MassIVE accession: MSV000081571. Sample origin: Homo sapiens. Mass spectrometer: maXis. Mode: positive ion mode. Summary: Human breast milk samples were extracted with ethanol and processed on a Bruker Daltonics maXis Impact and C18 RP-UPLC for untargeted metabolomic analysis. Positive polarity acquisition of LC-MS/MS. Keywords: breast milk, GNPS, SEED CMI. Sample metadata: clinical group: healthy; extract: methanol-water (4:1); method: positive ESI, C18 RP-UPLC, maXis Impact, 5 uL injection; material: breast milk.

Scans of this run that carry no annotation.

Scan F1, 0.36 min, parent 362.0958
97.030 37
98.975 21
110.976 12
126.027 11
127.040 26
140.987 10
143.002 17
145.049 36
152.024 21
158.995 28
161.027 29
163.061 15
170.034 23
170.996 45
182.035 81
182.997 11
185.012 20
189.009 17
191.038 100
200.041 26
201.005 30
203.053 10
207.015 14
213.004 16
219.017 44
231.014 11
237.027 28
261.028 60
263.058 20
272.064 36
273.026 10
279.038 94
305.082 13
321.057 11
333.047 11
347.094 17

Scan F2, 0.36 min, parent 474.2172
86.097 38
87.100 5
132.101 100
133.104 8
145.049 7
163.057 11

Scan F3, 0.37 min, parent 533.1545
161.026 4
182.034 18
191.037 41
200.044 26
242.054 9
261.028 8
263.059 20
272.064 42
279.038 9
281.070 26
321.049 12
332.084 6
344.089 7
353.091 39
354.087 4
362.097 100
363.101 9
381.070 5

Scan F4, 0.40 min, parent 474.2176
85.028 6
86.098 38
87.057 6
91.047 8
105.110 7
115.042 5
132.077 19
132.102 100
134.043 5
134.083 4
162.077 6
173.098 4
221.023 6
263.066 7
323.101 5
353.097 12

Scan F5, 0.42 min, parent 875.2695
362.096 100
363.099 9
533.153 12
533.656 5

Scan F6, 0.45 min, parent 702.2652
145.049 11
163.060 32
272.064 8
281.071 7
325.113 15
353.093 14
362.097 100
363.096 5
365.104 14

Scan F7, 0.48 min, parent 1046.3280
163.058 4
325.109 5
362.095 100
363.096 11
365.106 18
533.154 49
533.654 26
534.158 7

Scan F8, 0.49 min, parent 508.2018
103.053 4
120.081 100
121.084 7
149.060 7
166.087 79
167.086 4
365.107 9

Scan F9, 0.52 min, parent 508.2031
107.051 4
120.080 100
121.085 10
149.057 4
163.059 8
166.085 68
167.088 5
200.048 5
279.036 5
365.106 28

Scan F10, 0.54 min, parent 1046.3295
163.061 5
362.096 100
363.099 15
365.102 17
533.152 41
533.659 11
534.153 8
535.154 4

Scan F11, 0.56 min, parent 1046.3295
343.122 4
362.098 100
363.097 6
365.108 13
533.155 50
533.655 20
534.156 5

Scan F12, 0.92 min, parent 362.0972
77.039 49
110.972 41
152.061 52
163.077 100
164.019 46
179.022 32
182.036 78
184.023 56
190.963 30
195.009 55
216.893 32
219.008 35
221.093 30
238.986 37
246.958 44
247.934 41
248.917 35
279.032 48
297.001 34
305.077 31
312.944 45
313.207 36
315.201 32
321.198 38
331.222 42
337.209 46
338.982 43
347.094 30
360.207 38

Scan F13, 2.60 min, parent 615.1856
301.070 12
337.105 100
338.105 16

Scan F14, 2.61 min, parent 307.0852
80.048 6
83.059 8
92.049 24
93.031 7
93.044 8
95.063 8
96.069 29
97.028 6
108.044 23
120.043 36
121.050 10
123.079 29
124.087 100
125.092 7
136.038 13
138.056 8
148.046 13
184.008 19
186.001 17
186.031 42
187.040 7
188.023 10
196.087 11
199.125 7
204.045 76
213.115 38
214.019 7
214.121 9
234.960 5
241.107 60
242.109 18
244.052 5
245.073 6
246.146 5
305.153 10
307.083 75

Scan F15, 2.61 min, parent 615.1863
301.071 17
337.103 100
338.106 28
339.111 8

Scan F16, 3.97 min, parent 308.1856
92.053 9
108.044 43
110.061 4
111.036 4
124.052 8
126.076 4
127.051 10
135.012 4
140.047 5
141.056 13
144.102 7
147.078 8
154.059 14
155.070 4
156.011 17
156.077 100
159.118 5
169.044 4
173.060 5
173.075 5
207.068 5
217.023 5
218.029 14
220.863 4
230.078 7
244.917 6
245.105 18

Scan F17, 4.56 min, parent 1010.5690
136.075 68
169.132 50
171.114 21
183.150 46
197.129 94
205.117 64
211.145 39
214.152 33
230.118 26
252.111 25
280.164 72
282.182 38
298.178 53
315.201 27
325.186 100
365.202 21
396.224 95
415.252 23
426.238 56
448.231 28
495.295 28
509.307 68
519.270 29
566.333 30
572.331 64
572.823 42
577.312 29
622.389 63
691.352 20
694.408 20
729.397 39
854.418 30
862.480 56
863.472 26
911.529 26
933.512 36

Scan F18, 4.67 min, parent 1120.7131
136.074 23
169.096 27
183.147 56
197.127 22
198.122 37
211.143 39
217.132 22
226.119 100
233.126 22
240.168 19
245.124 32
261.123 17
268.167 24
318.144 45
340.166 41
344.198 36
367.238 30
410.240 56
411.240 20
425.255 22
436.263 25
437.213 20
453.243 30
465.210 18
473.236 42
480.316 23
550.298 23
566.327 28
578.311 33
677.401 26
683.377 17
776.459 24
788.428 18
889.551 27
1037.552 20
1038.052 31

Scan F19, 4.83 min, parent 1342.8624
183.149 23
211.145 64
226.119 100
233.129 29
240.174 24
244.167 23
245.127 25
268.163 34
318.146 34
340.164 35
367.235 27
410.241 53
411.248 20
453.245 61
465.215 36
473.239 36
480.315 36
538.339 20
550.296 28
566.334 37
567.338 23
578.288 28
584.305 67
603.319 20
621.859 20
682.362 28
682.873 28
683.376 23
776.478 35
788.432 23
889.552 35
924.449 22
975.567 24
1031.534 19
1167.601 59
1168.602 32

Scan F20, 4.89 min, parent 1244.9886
120.081 27
169.098 28
183.149 41
211.143 42
226.119 100
233.126 31
240.174 21
244.167 28
261.126 21
268.165 32
318.142 33
319.149 21
340.161 28
367.234 23
410.243 39
411.241 20
437.218 43
453.238 26
465.215 34
480.317 32
550.307 23
566.330 37
570.292 23
578.295 37
579.308 21
584.304 26
584.814 38
609.298 20
682.370 27
739.408 24
776.466 23
889.545 37
942.486 20
1127.545 22
1167.599 38
1168.609 29

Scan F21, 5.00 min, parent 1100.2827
110.072 14
115.088 17
183.147 38
186.074 11
198.123 22
204.085 20
211.142 47
226.118 100
245.128 23
257.127 9
295.176 11
318.144 10
323.171 10
325.187 15
327.166 19
354.174 18
366.145 21
388.164 9
408.257 9
412.257 9
419.226 10
436.255 40
440.248 10
453.244 11
481.299 9
511.285 11
598.292 14
624.370 32
640.352 9
641.382 11
770.477 11
862.473 12
889.553 10
905.486 13
1016.325 9
1059.624 16

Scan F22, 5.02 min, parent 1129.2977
115.089 21
138.054 12
183.148 53
184.149 12
197.129 20
204.086 14
211.141 32
212.099 13
217.083 15
226.118 100
257.122 18
299.209 11
309.153 19
323.176 21
327.165 23
354.177 22
396.232 13
436.255 31
453.243 14
459.226 13
470.242 16
507.221 14
511.278 16
533.306 14
598.302 20
624.369 22
675.362 11
697.378 19
776.478 13
784.962 13
862.471 24
905.487 11
906.480 11
947.551 12
995.055 12
1059.617 17

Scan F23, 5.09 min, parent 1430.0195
115.088 16
181.095 13
183.149 49
198.123 19
211.144 29
226.119 100
226.151 17
227.120 20
260.106 14
294.184 12
309.157 14
323.171 38
327.164 26
339.202 28
408.259 30
436.254 67
440.249 15
448.236 16
470.242 19
511.287 26
598.297 23
606.361 13
624.371 36
625.368 13
626.382 13
640.375 26
640.877 14
697.380 22
893.495 13
893.982 17
1015.822 21
1059.615 17
1190.187 15
1190.413 27
1190.658 14
1190.917 16

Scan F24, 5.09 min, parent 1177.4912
101.071 13
159.090 10
169.099 11
183.148 16
197.126 13
198.124 14
199.111 9
205.113 10
211.141 16
212.145 11
217.137 10
226.118 100
260.106 10
297.154 10
309.156 28
323.172 25
324.179 11
327.161 15
341.180 42
354.175 12
426.235 11
436.257 26
441.261 11
453.244 11
507.225 19
511.285 16
533.306 10
598.293 12
624.368 21
890.007 10
905.487 16
1059.638 14
1060.620 10
1143.650 10
1173.435 10
1173.569 15

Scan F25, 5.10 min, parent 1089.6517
101.072 22
110.070 17
169.133 13
183.148 61
198.122 24
211.145 33
217.134 21
226.118 100
226.153 22
227.126 24
245.128 16
294.184 19
299.204 14
309.159 16
318.145 15
323.171 23
325.229 14
327.165 25
339.201 25
340.169 13
354.180 16
367.230 14
410.237 22
436.253 41
452.282 15
453.247 15
460.224 16
470.240 14
473.238 14
566.325 18
578.296 14
598.299 17
640.365 21
862.475 23
1059.620 18
1060.624 14

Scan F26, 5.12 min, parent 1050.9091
138.056 16
183.148 51
186.073 14
197.126 25
198.119 18
200.140 17
200.180 12
209.094 17
211.144 48
215.140 12
226.118 100
230.115 14
233.128 19
257.121 18
260.109 16
323.166 43
324.178 16
340.166 16
344.196 12
408.258 22
436.255 28
440.243 15
453.243 21
469.276 15
511.284 18
598.297 18
606.348 16
624.368 13
662.373 13
663.428 14
697.364 18
776.479 14
777.085 13
862.478 13
906.487 13
917.519 12

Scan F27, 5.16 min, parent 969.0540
120.079 22
183.149 58
198.123 38
203.121 24
211.143 45
212.145 18
226.117 100
226.157 22
227.121 17
230.113 19
231.113 19
233.126 17
243.145 17
260.105 25
268.167 18
294.178 18
305.173 19
323.167 36
327.166 23
339.200 29
354.177 33
356.194 23
379.238 16
440.248 20
453.242 23
511.287 26
553.322 15
572.818 15
578.292 15
598.317 15
624.373 27
648.440 15
653.857 17
784.951 22
806.406 14
946.522 17

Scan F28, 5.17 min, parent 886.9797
84.046 21
101.069 17
129.102 11
136.075 19
169.136 19
181.096 20
183.149 58
197.132 17
198.122 38
200.105 13
205.118 11
211.144 56
226.119 100
227.125 23
228.134 12
245.131 31
267.110 15
268.171 14
309.148 14
323.169 21
327.168 18
354.173 32
359.210 13
369.250 14
388.154 14
396.227 13
424.221 11
436.251 12
453.245 13
476.295 11
507.227 14
572.330 15
600.260 13
625.363 11
697.367 18
738.872 11

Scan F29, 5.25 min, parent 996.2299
183.147 50
185.092 19
197.128 30
198.122 17
211.145 67
217.134 18
226.119 100
226.151 31
227.118 18
245.130 21
268.129 51
280.165 17
286.137 30
323.169 50
325.184 20
327.165 27
342.186 17
354.178 64
355.181 17
356.191 17
371.228 20
381.214 40
399.226 19
436.251 37
437.256 16
448.230 18
453.240 22
493.281 16
507.222 16
598.307 24
624.372 47
661.366 26
697.382 23
729.394 24
812.442 19
946.539 17

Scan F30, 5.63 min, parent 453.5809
131.001 8
140.069 7
191.163 9
194.996 10
196.079 9
206.051 7
211.096 23
213.015 10
225.087 7
231.060 7
247.090 16
247.120 37
253.114 10
265.132 100
266.133 12
284.143 11
289.942 7
313.891 10
321.159 8
329.245 7
331.955 9
334.927 9
338.207 7
339.078 8
365.228 8
379.026 8
383.081 7
387.255 9
397.046 8
432.128 9
451.149 7

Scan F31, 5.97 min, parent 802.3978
152.069 23
165.021 5
179.968 6
214.918 6
220.038 22
276.055 5
330.994 5
335.999 5
337.270 91
338.276 25
350.046 5
368.154 6
369.171 6
460.281 5
478.290 8
495.913 5
538.285 19
556.304 100
557.316 17
563.047 7
565.716 5
568.312 7
586.308 17
587.316 6
598.151 5
604.339 9
644.951 7
685.022 5
714.086 7
730.344 5
735.007 5
745.058 5
766.361 6
784.382 6
796.878 6
802.388 6

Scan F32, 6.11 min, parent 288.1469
97.032 10
127.038 12
136.953 6
161.010 7
164.927 7
175.018 6
200.116 7
202.908 8
211.099 21
213.048 6
215.032 6
216.974 6
229.112 35
241.137 6
247.121 90
248.123 8
248.959 6
249.121 7
253.155 5
265.130 100
271.035 6
273.083 5
283.142 14
284.151 9
286.121 7

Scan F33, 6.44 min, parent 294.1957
89.064 6
109.102 6
112.025 4
131.003 20
137.020 4
149.013 42
167.021 38
185.030 4
223.050 17
239.134 16
251.080 4
257.142 27
275.151 100
276.155 20
277.164 6

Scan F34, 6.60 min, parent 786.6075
184.073 100
185.075 11
603.529 12
646.056 4

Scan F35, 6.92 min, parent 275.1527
98.981 2
128.065 4
144.072 2
145.020 2
145.046 2
147.063 2
150.966 2
151.024 2
181.099 2
183.077 2
192.059 2
192.989 2
195.060 2
205.015 3
205.071 4
212.087 2
219.172 2
230.246 2
237.119 2
239.131 18
257.141 26
259.143 2
273.078 2
273.098 2
273.140 2
273.179 2
275.154 100

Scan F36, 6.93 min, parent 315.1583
100.970 4
105.033 4
149.061 12
203.050 5
239.133 43
240.137 6
257.144 22
271.095 8
275.153 100
276.155 10
277.154 5
291.123 4
293.164 49
294.167 10
309.132 4
313.159 5

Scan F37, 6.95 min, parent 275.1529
86.976 1
111.046 2
137.063 1
139.010 2
149.025 2
153.007 1
159.042 2
164.128 1
176.046 1
177.067 1
188.089 1
190.125 1
193.080 2
202.061 2
207.104 1
223.087 1
239.130 20
240.130 4
241.163 1
244.079 1
244.820 1
257.143 28
258.147 4
275.153 100

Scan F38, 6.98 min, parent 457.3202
239.132 17
257.142 29
275.152 100
276.155 15
277.183 6
293.165 31
294.171 9
311.175 5

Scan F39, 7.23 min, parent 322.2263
98.977 8
102.981 9
112.026 15
149.011 24
161.010 6
167.022 56
185.031 6
209.119 6
211.875 6
223.046 22
241.058 5
267.163 46
275.203 6
283.151 7
285.173 30
286.061 7
286.249 7
303.183 100
303.274 12
304.185 37
307.186 6

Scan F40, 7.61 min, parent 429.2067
110.977 9
157.018 6
166.973 9
184.093 7
185.011 5
203.945 7
207.054 7
257.105 6
264.266 9
297.000 6
319.194 63
320.195 20
333.169 6
337.205 100
338.209 41
351.157 6
355.212 26
371.166 8
422.825 8
